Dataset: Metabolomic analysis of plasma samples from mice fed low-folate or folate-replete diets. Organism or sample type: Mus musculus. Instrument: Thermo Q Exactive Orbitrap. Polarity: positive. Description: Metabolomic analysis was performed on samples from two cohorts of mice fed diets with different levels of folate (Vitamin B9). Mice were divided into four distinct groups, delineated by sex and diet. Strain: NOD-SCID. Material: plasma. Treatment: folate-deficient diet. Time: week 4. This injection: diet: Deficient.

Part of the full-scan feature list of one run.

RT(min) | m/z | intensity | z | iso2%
11.68 | 776.622 | 1.9e5 | - | -
11.70 | 755.688 | 1.9e5 | - | -
11.70 | 783.568 | 1.4e5 | - | -
11.70 | 184.073 | 1.2e5 | - | -
11.76 | 798.810 | 1.9e5 | - | -
11.76 | 123.055 | 1.0e5 | - | -
11.76 | 164.067 | 9.6e4 | - | -
11.78 | 735.668 | 3.0e5 | - | -
11.78 | 144.927 | 1.5e5 | - | -
11.78 | 808.580 | 1.4e5 | - | -
11.78 | 674.231 | 9.9e4 | - | -
11.80 | 755.660 | 2.5e5 | - | -
11.80 | 822.308 | 2.3e5 | - | -
11.80 | 262.139 | 1.7e5 | - | -
11.82 | 290.087 | 1.9e5 | - | -
11.82 | 241.155 | 9.9e4 | - | -
11.86 | 822.130 | 1.6e5 | - | -
11.88 | 776.678 | 2.1e5 | - | -
11.88 | 97.991 | 1.2e5 | - | -
11.88 | 806.566 | 9.6e4 | - | -
11.92 | 756.227 | 1.3e5 | - | -
11.92 | 304.899 | 1.1e5 | - | -
11.94 | 157.170 | 1.5e5 | - | -
11.94 | 391.960 | 1.4e5 | - | -
11.94 | 193.095 | 1.3e5 | - | -
11.96 | 218.150 | 2.1e5 | - | -
11.96 | 795.754 | 1.6e5 | - | -
11.96 | 396.915 | 1.4e5 | - | -
12.00 | 138.055 | 2.7e5 | - | -
12.00 | 776.094 | 2.3e5 | - | -
12.02 | 735.776 | 1.8e5 | - | -
12.04 | 619.165 | 2.3e5 | - | -
12.04 | 382.876 | 1.2e5 | - | -
12.04 | 445.164 | 1.2e5 | - | -
12.06 | 147.113 | 4.7e5 | - | -
12.06 | 129.102 | 2.0e5 | - | -
12.06 | 310.087 | 1.3e5 | - | -
12.06 | 822.393 | 1.1e5 | - | -
12.06 | 164.067 | 1.0e5 | - | -
12.06 | 307.083 | 9.7e4 | - | -
